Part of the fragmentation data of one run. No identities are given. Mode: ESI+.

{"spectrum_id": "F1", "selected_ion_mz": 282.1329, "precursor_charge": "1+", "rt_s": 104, "mass": [80.0497, 93.0701, 105.0701, 107.0856, 111.0806, 119.0858, 131.0856, 132.0809, 149.0962, 151.0758, 160.0758, 170.0810, 176.1071, 178.0862, 190.0861, 190.1231, 191.1065, 194.1179, 206.0816, 218.0817, 218.1182, 222.0767, 222.1123, 222.1498, 224.0923, 236.0919, 236.1282, 237.1233, 240.1228, 246.0759, 246.1110, 246.1317, 264.0871, 264.1199, 264.1607, 282.1339], "y": [1, 1, 2, 1, 1, 1, 1, 2, 7, 7, 3, 2, 1, 15, 1, 2, 6, 10, 1, 2, 3, 1, 4, 2, 11, 2, 27, 2, 5, 2, 1, 3, 6, 6, 2, 100]}

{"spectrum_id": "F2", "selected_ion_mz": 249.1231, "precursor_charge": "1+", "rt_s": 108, "mass": [105.0697, 127.0753, 132.0808, 133.0647, 144.0808, 157.1017, 158.0964, 160.0760, 161.0964, 172.0996, 175.0751, 187.1231, 202.0866, 203.0700, 203.1050, 203.1201, 204.1027, 205.0978, 205.1339, 213.1036, 231.0396, 231.0760, 231.1134, 231.1495, 232.0966, 232.1331, 249.1236], "y": [1, 2, 1, 1, 4, 1, 6, 2, 1, 6, 1, 26, 6, 1, 1, 1, 1, 1, 1, 3, 1, 1, 17, 3, 2, 4, 100]}

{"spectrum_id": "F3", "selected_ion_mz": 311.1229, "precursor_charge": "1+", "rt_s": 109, "mass": [108.0808, 110.0601, 122.0717, 123.0800, 124.0757, 136.0758, 153.1024, 159.0806, 162.0920, 175.0753, 177.0907, 182.0809, 201.0910, 204.1025, 204.1391, 205.0867, 206.0820, 219.0655, 229.0857, 232.0979, 232.1334, 247.1069, 247.1461, 248.0912, 249.1232, 250.1441, 264.1230, 265.1173, 275.1031, 275.1340, 276.0866, 293.0786, 293.1126, 293.1543, 294.0972, 311.1237], "y": [11, 9, 9, 11, 17, 98, 58, 9, 9, 5, 6, 6, 9, 12, 10, 10, 9, 11, 9, 6, 12, 12, 9, 14, 11, 6, 9, 26, 24, 17, 14, 8, 78, 32, 16, 100]}

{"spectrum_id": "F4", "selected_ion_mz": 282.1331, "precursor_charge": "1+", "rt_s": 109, "mass": [80.0498, 91.0545, 93.0701, 94.0649, 105.0702, 107.0858, 111.0806, 126.0550, 131.0858, 132.0809, 149.0963, 151.0755, 160.0755, 164.0708, 170.0816, 176.1073, 178.0863, 190.1228, 191.1071, 192.1025, 194.1175, 206.0815, 218.0806, 218.1169, 222.1126, 222.1487, 224.0922, 236.0918, 236.1282, 237.1236, 240.1233, 246.0757, 264.0853, 264.1206, 264.1601, 282.1339], "y": [1, 1, 1, 2, 2, 2, 2, 1, 2, 2, 6, 7, 3, 2, 2, 2, 13, 2, 5, 1, 10, 2, 2, 3, 4, 2, 12, 2, 24, 1, 6, 1, 3, 5, 2, 100]}

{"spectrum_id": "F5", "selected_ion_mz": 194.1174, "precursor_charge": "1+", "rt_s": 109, "mass": [107.0491, 121.0892, 135.0441, 141.9704, 142.9781, 147.1171, 148.0755, 148.1116, 149.0594, 166.0862, 170.9735, 176.0343, 176.0706, 176.1066, 177.1021, 194.1176], "y": [2, 1, 33, 1, 1, 3, 1, 2, 1, 4, 2, 1, 3, 4, 1, 100]}

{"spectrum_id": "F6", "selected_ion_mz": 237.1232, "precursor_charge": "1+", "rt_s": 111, "mass": [91.0542, 93.0697, 110.0599, 120.0809, 121.0648, 121.0759, 122.0606, 131.0855, 138.1026, 145.1011, 146.0600, 147.0916, 149.0603, 149.0962, 151.0865, 163.0753, 164.0705, 173.0949, 175.0868, 175.1237, 176.1071, 177.0906, 177.1037, 178.0858, 191.0687, 191.1045, 191.1191, 192.1020, 193.0972, 195.0766, 201.1035, 219.0773, 219.1124, 219.1470, 220.0957, 237.1238], "y": [1, 1, 1, 21, 1, 2, 1, 1, 3, 1, 5, 2, 1, 1, 2, 1, 6, 1, 1, 1, 2, 2, 1, 2, 1, 1, 4, 2, 2, 2, 1, 5, 21, 1, 4, 100]}

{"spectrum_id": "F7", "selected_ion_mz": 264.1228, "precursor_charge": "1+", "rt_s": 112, "mass": [94.0652, 136.0758, 160.1118, 174.1273, 190.0854, 196.0974, 200.1073, 200.1438, 202.1226, 204.1026, 218.1179, 222.1127, 228.1022, 236.1286, 246.0749, 246.0887, 246.1121, 246.1505, 247.1075, 264.1233], "y": [1, 1, 2, 1, 1, 3, 1, 1, 1, 1, 4, 1, 1, 1, 1, 1, 15, 1, 2, 100]}

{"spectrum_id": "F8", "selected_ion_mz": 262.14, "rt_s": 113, "mass": [120.0809, 190.1227, 192.1022, 198.1281, 202.1225, 216.1385, 218.1179, 244.0734, 244.0958, 244.1322, 244.1707, 262.1440], "y": [1, 1, 2, 1, 1, 1, 1, 1, 1, 3, 1, 100]}

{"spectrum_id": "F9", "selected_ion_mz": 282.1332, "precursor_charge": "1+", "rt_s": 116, "mass": [80.0496, 93.0699, 94.0652, 105.0699, 107.0855, 111.0804, 120.0811, 126.0549, 131.0856, 132.0808, 133.0648, 149.0963, 151.0756, 152.0711, 160.0758, 161.0958, 163.1121, 164.0711, 170.0814, 172.0605, 176.1073, 178.0864, 190.1228, 191.1067, 194.1177, 206.0812, 209.1177, 218.1177, 222.1127, 224.0920, 236.1283, 240.1232, 264.0856, 264.1218, 264.1599, 282.1336], "y": [2, 1, 2, 3, 2, 2, 1, 1, 2, 3, 1, 8, 9, 1, 3, 1, 1, 1, 1, 1, 3, 14, 1, 5, 10, 2, 1, 2, 3, 13, 28, 6, 2, 4, 1, 100]}

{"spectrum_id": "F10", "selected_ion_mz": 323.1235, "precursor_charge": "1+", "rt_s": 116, "mass": [122.0599, 124.0757, 131.0853, 135.0803, 136.0762, 143.0852, 145.1013, 161.1072, 171.0802, 171.1175, 173.0963, 185.0958, 187.0757, 188.1066, 213.0894, 216.1021, 217.0845, 217.1342, 233.1279, 234.1128, 242.0794, 243.1129, 259.1057, 260.0915, 261.1234, 263.1021, 277.1167, 278.1012, 279.1340, 287.1007, 287.1319, 305.0750, 305.1123, 305.1485, 306.0952, 323.1238], "y": [4, 1, 1, 1, 2, 2, 1, 2, 1, 1, 1, 1, 1, 1, 2, 1, 1, 1, 3, 2, 1, 3, 5, 2, 11, 2, 6, 2, 3, 6, 1, 3, 25, 5, 3, 100]}

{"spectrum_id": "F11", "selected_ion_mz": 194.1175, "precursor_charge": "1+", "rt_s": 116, "mass": [91.0544, 107.0493, 135.0441, 142.9785, 147.1169, 148.0757, 148.1122, 149.0599, 166.0863, 170.9726, 176.0340, 176.0704, 176.1069, 194.1176], "y": [1, 2, 36, 1, 4, 2, 2, 1, 5, 2, 1, 3, 7, 100]}

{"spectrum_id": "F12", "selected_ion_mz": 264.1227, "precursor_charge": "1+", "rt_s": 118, "mass": [150.1281, 160.1117, 174.0915, 196.0966, 202.1224, 204.1014, 218.0816, 218.1175, 219.1131, 220.1332, 222.1120, 228.1024, 246.0757, 246.1120, 246.1482, 247.1082, 264.1233], "y": [1, 3, 1, 1, 1, 1, 1, 5, 1, 1, 2, 1, 1, 14, 2, 1, 100]}

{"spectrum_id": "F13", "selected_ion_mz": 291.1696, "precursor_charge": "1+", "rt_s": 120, "mass": [202.1230, 247.1069, 247.1446, 255.0765, 255.1490, 273.0862, 273.1246, 273.1596, 291.1708], "y": [4, 2, 3, 4, 2, 9, 8, 100, 83]}

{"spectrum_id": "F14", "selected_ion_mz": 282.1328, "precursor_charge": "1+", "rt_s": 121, "mass": [80.0497, 94.0652, 105.0698, 107.0857, 111.0803, 119.0857, 120.0810, 126.0552, 131.0857, 132.0808, 133.0651, 149.0963, 151.0755, 160.0758, 161.0961, 163.1123, 164.0709, 172.0603, 176.1070, 178.0863, 190.1231, 191.1067, 194.1176, 206.0814, 209.1178, 218.1180, 222.1128, 224.0920, 236.0943, 236.1282, 240.1231, 246.0754, 246.1325, 264.0840, 264.1195, 282.1337], "y": [1, 2, 2, 2, 1, 1, 1, 1, 2, 2, 1, 9, 9, 3, 1, 1, 1, 1, 2, 12, 1, 6, 10, 2, 1, 3, 3, 13, 1, 25, 6, 1, 2, 2, 4, 100]}

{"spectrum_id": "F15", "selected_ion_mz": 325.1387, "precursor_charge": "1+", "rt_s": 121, "mass": [124.0757, 126.0913, 131.0858, 154.0504, 154.0865, 163.0754, 173.0965, 175.0753, 187.0753, 189.0908, 191.1053, 201.0903, 215.1062, 218.0825, 218.1171, 244.0969, 246.1129, 261.0775, 261.1249, 262.1070, 263.1033, 263.1384, 265.1183, 279.0951, 279.1330, 280.1185, 281.1486, 289.0782, 289.1174, 290.1029, 307.0890, 307.1287, 307.1665, 308.0790, 308.1133, 325.1404], "y": [3, 3, 3, 3, 3, 3, 3, 3, 3, 3, 2, 2, 3, 3, 3, 3, 3, 3, 5, 5, 3, 3, 3, 4, 8, 4, 3, 5, 17, 4, 11, 38, 3, 2, 8, 100]}

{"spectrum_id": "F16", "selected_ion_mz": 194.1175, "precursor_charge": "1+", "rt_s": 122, "mass": [100.1121, 107.0494, 135.0441, 142.9781, 147.1168, 148.0754, 148.1121, 159.1170, 162.0558, 166.0862, 170.9730, 176.0341, 176.0707, 176.1070, 176.1438, 194.1176], "y": [2, 2, 40, 1, 9, 2, 3, 1, 2, 7, 1, 1, 6, 14, 1, 100]}

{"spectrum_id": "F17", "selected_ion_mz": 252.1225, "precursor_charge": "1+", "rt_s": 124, "mass": [104.1070, 124.0757, 136.0617, 136.0760, 152.0708, 162.0918, 164.1436, 178.0861, 188.0709, 188.1069, 190.0863, 192.1006, 206.0815, 206.1175, 207.1130, 216.1020, 234.0781, 234.1126, 235.1085, 252.1234], "y": [2, 2, 3, 2, 3, 2, 5, 12, 2, 4, 2, 4, 7, 4, 3, 4, 8, 100, 4, 66]}

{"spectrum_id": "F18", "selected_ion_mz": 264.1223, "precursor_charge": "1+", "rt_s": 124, "mass": [85.0286, 86.0966, 110.0604, 150.1279, 160.1122, 162.0912, 174.0920, 176.0707, 176.1073, 190.0862, 191.0933, 200.1075, 202.0875, 202.1221, 203.0942, 204.1018, 218.0825, 218.1174, 218.1541, 219.1143, 220.1332, 222.1131, 228.1021, 246.0749, 246.1121, 246.1501, 247.1077, 264.1234], "y": [2, 2, 1, 1, 2, 1, 1, 1, 1, 1, 1, 2, 1, 1, 2, 1, 2, 8, 1, 1, 3, 1, 1, 1, 21, 2, 1, 100]}

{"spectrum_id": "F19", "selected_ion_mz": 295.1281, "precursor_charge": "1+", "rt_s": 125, "mass": [105.0703, 109.0648, 119.0862, 124.0761, 138.0916, 145.1014, 159.0807, 161.0965, 177.0908, 179.0564, 188.1071, 189.0910, 203.0692, 203.1061, 204.1019, 206.0810, 208.0968, 215.1188, 217.0991, 231.1135, 232.0969, 233.0921, 233.1298, 234.1133, 235.1084, 249.1235, 250.1071, 251.1033, 251.1398, 259.0714, 259.1071, 277.0822, 277.1180, 277.1542, 278.1012, 295.1290], "y": [1, 1, 1, 3, 5, 1, 2, 3, 2, 2, 3, 3, 1, 3, 1, 1, 1, 1, 2, 4, 4, 4, 5, 2, 3, 6, 5, 1, 3, 1, 7, 3, 31, 5, 6, 100]}

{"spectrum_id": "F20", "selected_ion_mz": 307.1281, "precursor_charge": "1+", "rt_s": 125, "mass": [88.0757, 91.0544, 111.0442, 122.0599, 122.0713, 124.0757, 140.0710, 145.1016, 157.1016, 159.0804, 173.0957, 176.1070, 186.0764, 215.1062, 217.0985, 218.1182, 219.1133, 243.0648, 243.1117, 243.1357, 244.0964, 245.1292, 246.1126, 247.1083, 261.0843, 261.1227, 263.1016, 263.1389, 271.1062, 272.0911, 279.1328, 289.0805, 289.1179, 289.1536, 290.1026, 307.1291], "y": [2, 1, 1, 2, 1, 3, 1, 1, 1, 1, 1, 1, 2, 1, 2, 2, 2, 1, 4, 1, 2, 9, 1, 3, 1, 6, 1, 8, 3, 2, 1, 4, 23, 5, 2, 100]}

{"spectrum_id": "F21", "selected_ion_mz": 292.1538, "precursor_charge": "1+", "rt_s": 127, "mass": [83.0729, 96.0808, 110.0600, 110.0967, 119.0857, 162.0914, 176.1433, 214.0873, 218.1176, 228.1383, 230.1174, 230.1541, 246.1128, 246.1494, 256.1336, 264.1222, 274.0762, 274.1098, 274.1440, 274.1776, 275.1037, 275.1379, 292.1545], "y": [1, 4, 1, 2, 2, 1, 1, 1, 1, 2, 1, 1, 1, 2, 1, 1, 1, 4, 14, 1, 1, 1, 100]}

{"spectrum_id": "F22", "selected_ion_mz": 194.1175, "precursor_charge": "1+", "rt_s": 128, "mass": [107.0492, 134.0966, 135.0441, 142.9779, 148.0757, 148.1120, 149.0600, 149.0713, 152.0708, 166.0861, 170.9729, 176.0346, 176.0707, 176.1070, 194.1178], "y": [2, 1, 32, 1, 2, 4, 1, 1, 1, 3, 1, 1, 4, 17, 100]}

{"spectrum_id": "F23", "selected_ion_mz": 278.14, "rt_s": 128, "mass": [114.0914, 126.0914, 139.0754, 158.0808, 160.1110, 163.0866, 164.1439, 176.1060, 186.0908, 188.0708, 188.1076, 190.0863, 204.1020, 214.0862, 214.1216, 215.0930, 216.1024, 216.1387, 217.0733, 218.1181, 232.0623, 232.0965, 232.1330, 233.0966, 233.1292, 234.1109, 234.1495, 242.0815, 242.1191, 250.1069, 260.0919, 260.1281, 260.1659, 261.0501, 261.1227, 278.1389], "y": [1, 5, 1, 2, 1, 2, 1, 1, 1, 1, 1, 1, 2, 4, 1, 1, 1, 1, 3, 1, 1, 10, 4, 1, 2, 2, 2, 1, 1, 1, 23, 5, 2, 1, 2, 100]}

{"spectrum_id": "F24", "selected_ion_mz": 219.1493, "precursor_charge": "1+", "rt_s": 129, "mass": [132.0444, 132.0809, 138.0914, 160.0759, 173.0963, 174.0914, 201.1024, 219.1492], "y": [5, 8, 3, 100, 2, 2, 3, 98]}

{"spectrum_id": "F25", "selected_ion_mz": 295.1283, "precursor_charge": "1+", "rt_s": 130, "mass": [84.0810, 86.0965, 110.0599, 119.0858, 124.0757, 133.1014, 136.0760, 138.0916, 140.0708, 147.0804, 159.0807, 161.0962, 185.0966, 188.1080, 189.0910, 203.0704, 204.1024, 215.1181, 231.1164, 232.0964, 233.0915, 233.1288, 234.1129, 235.1079, 249.1234, 250.1081, 251.1029, 251.1392, 259.0708, 259.1075, 260.0916, 277.0821, 277.1182, 277.1538, 278.1024, 295.1288], "y": [2, 3, 2, 2, 3, 2, 2, 2, 3, 2, 2, 3, 2, 2, 2, 2, 2, 3, 6, 3, 2, 7, 2, 3, 8, 3, 2, 4, 2, 8, 2, 5, 28, 5, 5, 100]}

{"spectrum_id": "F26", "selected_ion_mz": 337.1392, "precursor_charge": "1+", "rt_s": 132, "mass": [95.0492, 119.0855, 122.0715, 124.0760, 137.0600, 147.0804, 159.0803, 159.1172, 173.0959, 175.0758, 187.1119, 201.0904, 202.0865, 217.0862, 227.0706, 231.1026, 247.1440, 256.0956, 259.1071, 273.0830, 273.1223, 274.1084, 275.1391, 277.1185, 291.0931, 291.1329, 293.1504, 301.0803, 301.1175, 302.1026, 305.1127, 319.0906, 319.1284, 319.1654, 320.1120, 337.1397], "y": [2, 2, 1, 2, 1, 1, 2, 1, 2, 1, 2, 1, 2, 2, 2, 2, 1, 2, 3, 2, 6, 3, 8, 4, 3, 6, 3, 1, 11, 2, 2, 7, 40, 3, 5, 100]}

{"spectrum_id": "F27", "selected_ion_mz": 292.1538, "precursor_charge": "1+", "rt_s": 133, "mass": [84.0812, 96.0807, 110.0967, 119.0854, 124.0757, 148.0752, 162.0909, 174.0912, 176.1438, 192.0655, 228.1016, 228.1387, 230.1546, 246.1127, 246.1507, 247.0953, 256.0968, 256.1328, 274.0784, 274.1097, 274.1440, 275.1042, 275.1397, 292.1545], "y": [1, 5, 2, 1, 1, 1, 2, 1, 1, 1, 1, 1, 1, 1, 1, 1, 1, 2, 1, 3, 16, 1, 1, 100]}

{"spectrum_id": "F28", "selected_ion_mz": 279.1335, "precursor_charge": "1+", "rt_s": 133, "mass": [93.0700, 105.0699, 116.0706, 119.0854, 136.0758, 145.1014, 146.0601, 149.0235, 159.0815, 161.0962, 163.0870, 173.0967, 187.0750, 187.1112, 188.1078, 192.0659, 205.0847, 216.1023, 217.1000, 217.1339, 218.1189, 219.1137, 233.0923, 233.1312, 234.1106, 235.1084, 235.1454, 243.0767, 243.1143, 244.0970, 247.1087, 261.0875, 261.1235, 261.1610, 262.1066, 279.1349], "y": [1, 1, 8, 1, 8, 1, 1, 1, 1, 1, 2, 2, 1, 1, 1, 1, 1, 4, 3, 2, 1, 2, 2, 4, 2, 2, 2, 1, 3, 1, 1, 7, 18, 1, 7, 100]}

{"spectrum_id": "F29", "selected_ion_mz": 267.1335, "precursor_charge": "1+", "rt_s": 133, "mass": [110.0604, 133.0650, 133.1014, 147.0806, 150.0773, 151.0754, 161.0594, 161.0963, 164.0710, 175.0756, 175.1116, 177.0900, 178.0865, 179.0820, 181.0967, 189.1027, 203.0684, 203.1207, 204.1021, 205.1344, 208.0953, 221.0795, 221.0967, 221.1301, 222.0770, 222.1125, 223.0719, 223.1081, 223.1447, 231.1129, 249.0872, 249.1236, 249.1613, 250.0707, 250.1068, 267.1345], "y": [2, 2, 2, 3, 3, 1, 2, 3, 1, 4, 2, 1, 2, 3, 1, 3, 2, 5, 3, 3, 2, 1, 2, 7, 2, 4, 1, 3, 1, 8, 9, 39, 1, 1, 4, 100]}

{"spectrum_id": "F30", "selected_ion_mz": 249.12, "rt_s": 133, "mass": [127.0754, 131.0858, 133.1010, 147.0807, 152.0704, 154.0868, 157.1014, 159.0805, 161.0596, 161.0959, 167.1068, 175.0751, 176.1074, 185.0961, 188.1434, 189.0660, 189.0896, 189.1042, 203.0682, 203.0837, 203.1197, 204.1023, 204.1227, 205.0980, 205.1344, 214.0863, 214.1232, 221.1289, 231.0764, 231.1137, 231.1492, 232.0971, 232.1327, 249.1240], "y": [8, 1, 1, 1, 1, 1, 1, 1, 1, 1, 1, 1, 3, 1, 2, 1, 1, 1, 1, 1, 6, 3, 2, 1, 3, 1, 2, 2, 4, 21, 34, 3, 1, 100]}

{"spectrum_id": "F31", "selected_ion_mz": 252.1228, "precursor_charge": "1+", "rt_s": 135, "mass": [162.0912, 178.0862, 188.1070, 192.1006, 206.0809, 206.1176, 207.0767, 216.1023, 234.0786, 234.1126, 234.1505, 252.1235], "y": [2, 3, 4, 3, 4, 5, 3, 4, 6, 100, 3, 38]}

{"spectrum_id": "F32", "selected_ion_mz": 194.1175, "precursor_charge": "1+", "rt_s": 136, "mass": [100.1119, 107.0490, 124.0506, 134.0961, 135.0441, 142.0610, 148.0750, 148.1122, 149.0592, 162.0911, 166.0859, 170.9721, 176.0335, 176.0708, 176.1070, 194.1173], "y": [3, 3, 5, 1, 36, 1, 1, 7, 1, 1, 3, 1, 1, 4, 26, 100]}

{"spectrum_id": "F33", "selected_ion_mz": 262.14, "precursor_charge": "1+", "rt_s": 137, "mass": [176.1068, 188.1068, 202.0871, 202.1227, 216.0519, 216.0997, 216.1394, 218.0677, 219.1131, 234.0397, 234.1128, 244.0978, 244.1326, 262.1438], "y": [1, 1, 1, 1, 2, 2, 1, 1, 1, 1, 1, 2, 3, 100]}

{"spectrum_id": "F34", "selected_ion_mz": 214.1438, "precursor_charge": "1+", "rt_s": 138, "mass": [82.0652, 88.0394, 91.0542, 93.0700, 94.0655, 95.0491, 95.0857, 105.0698, 107.0853, 110.0598, 119.0856, 124.0757, 128.0705, 133.1013, 136.1122, 137.0959, 138.1278, 140.0702, 142.0864, 152.0702, 154.0508, 154.0861, 154.1228, 161.0961, 168.0649, 168.1021, 168.1382, 178.0866, 178.1227, 179.1066, 196.0243, 196.0610, 196.0790, 196.0955, 196.1332, 214.1438], "y": [2, 3, 2, 4, 1, 1, 3, 3, 1, 1, 18, 2, 2, 11, 24, 1, 2, 1, 7, 2, 1, 2, 13, 2, 1, 2, 1, 1, 6, 2, 6, 8, 2, 4, 28, 100]}

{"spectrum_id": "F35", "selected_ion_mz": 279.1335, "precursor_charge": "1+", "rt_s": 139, "mass": [124.0761, 127.0952, 131.0858, 143.0853, 145.0650, 145.1012, 147.0804, 159.0813, 161.0960, 163.0867, 173.0957, 175.0752, 177.0907, 190.0860, 190.1228, 215.1184, 216.1025, 217.1006, 217.1341, 218.1169, 219.0768, 219.1129, 220.0974, 233.0920, 233.1307, 234.1123, 235.1083, 235.1435, 243.1124, 244.0975, 247.1077, 261.0866, 261.1232, 261.1569, 262.1065, 279.1348], "y": [1, 1, 1, 1, 1, 1, 1, 2, 1, 1, 2, 1, 1, 1, 1, 2, 2, 2, 3, 1, 1, 1, 1, 1, 4, 2, 1, 3, 3, 2, 2, 5, 18, 1, 5, 100]}

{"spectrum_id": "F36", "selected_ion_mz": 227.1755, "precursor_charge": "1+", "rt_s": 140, "mass": [79.0544, 96.0808, 97.0649, 107.0856, 113.1074, 114.0915, 115.0752, 121.0653, 163.0753, 167.0703, 181.0849, 209.0806, 209.1306, 209.1651, 227.1757], "y": [2, 20, 1, 1, 4, 15, 1, 1, 1, 1, 1, 1, 1, 23, 100]}

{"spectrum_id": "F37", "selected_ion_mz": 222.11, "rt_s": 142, "mass": [91.0543, 119.0487, 135.0433, 136.0751, 147.0679, 148.0749, 148.1120, 160.0752, 161.0834, 162.0911, 164.1433, 176.0704, 176.1071, 178.0848, 178.1229, 189.0778, 194.0807, 194.1176, 204.0654, 204.1023, 204.1203, 204.1393, 222.1117], "y": [3, 2, 2, 2, 8, 2, 1, 1, 5, 2, 1, 2, 48, 2, 3, 1, 2, 5, 4, 59, 10, 3, 100]}

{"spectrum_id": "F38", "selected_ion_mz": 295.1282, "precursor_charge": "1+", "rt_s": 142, "mass": [86.0966, 110.0602, 119.0856, 131.0852, 143.0856, 151.0756, 159.0809, 161.0958, 175.0752, 175.1121, 189.0900, 190.0871, 203.0704, 203.1069, 204.1030, 206.1178, 207.1141, 215.0821, 215.1181, 231.1138, 232.0971, 233.1301, 234.1123, 235.1086, 249.0731, 249.1230, 250.1075, 251.1387, 259.1088, 260.0919, 277.0808, 277.1180, 277.1530, 278.1027, 278.1386, 295.1287], "y": [2, 2, 2, 2, 2, 2, 2, 3, 2, 2, 3, 2, 2, 3, 2, 2, 2, 2, 3, 28, 4, 3, 3, 2, 2, 9, 2, 3, 8, 2, 3, 44, 4, 5, 2, 100]}

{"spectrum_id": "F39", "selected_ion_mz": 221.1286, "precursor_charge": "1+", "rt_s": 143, "mass": [105.0713, 146.0839, 147.0815, 160.1001, 163.0871, 164.0950, 175.0510, 175.0740, 175.1233, 177.0660, 177.1397, 188.0947, 193.0616, 193.1338, 203.0478, 203.0820, 203.1181, 221.1286], "y": [1, 6, 1, 1, 2, 1, 1, 1, 18, 1, 1, 2, 3, 3, 1, 2, 44, 100]}

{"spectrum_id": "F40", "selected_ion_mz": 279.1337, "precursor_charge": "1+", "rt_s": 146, "mass": [95.0491, 105.0702, 110.0605, 124.0755, 131.0856, 145.1011, 147.0808, 149.0599, 159.0828, 162.0914, 163.0869, 173.0958, 187.0757, 187.1112, 190.1232, 215.1210, 216.1023, 217.0977, 217.1337, 218.1179, 219.1134, 229.0977, 233.0769, 233.0918, 233.1310, 234.1138, 234.1329, 235.1443, 243.1146, 244.0965, 247.1087, 261.0876, 261.1234, 261.1544, 262.1071, 279.1346], "y": [1, 1, 1, 2, 1, 1, 1, 1, 2, 1, 3, 1, 1, 1, 1, 1, 2, 2, 3, 2, 2, 1, 1, 2, 4, 2, 1, 3, 3, 1, 3, 6, 21, 1, 3, 100]}

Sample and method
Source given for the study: environmental samples
Acquired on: Q Exactive
Latitude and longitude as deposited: 34.85 N, 121.47 W
Material: seawater dissolved organic matter
Method: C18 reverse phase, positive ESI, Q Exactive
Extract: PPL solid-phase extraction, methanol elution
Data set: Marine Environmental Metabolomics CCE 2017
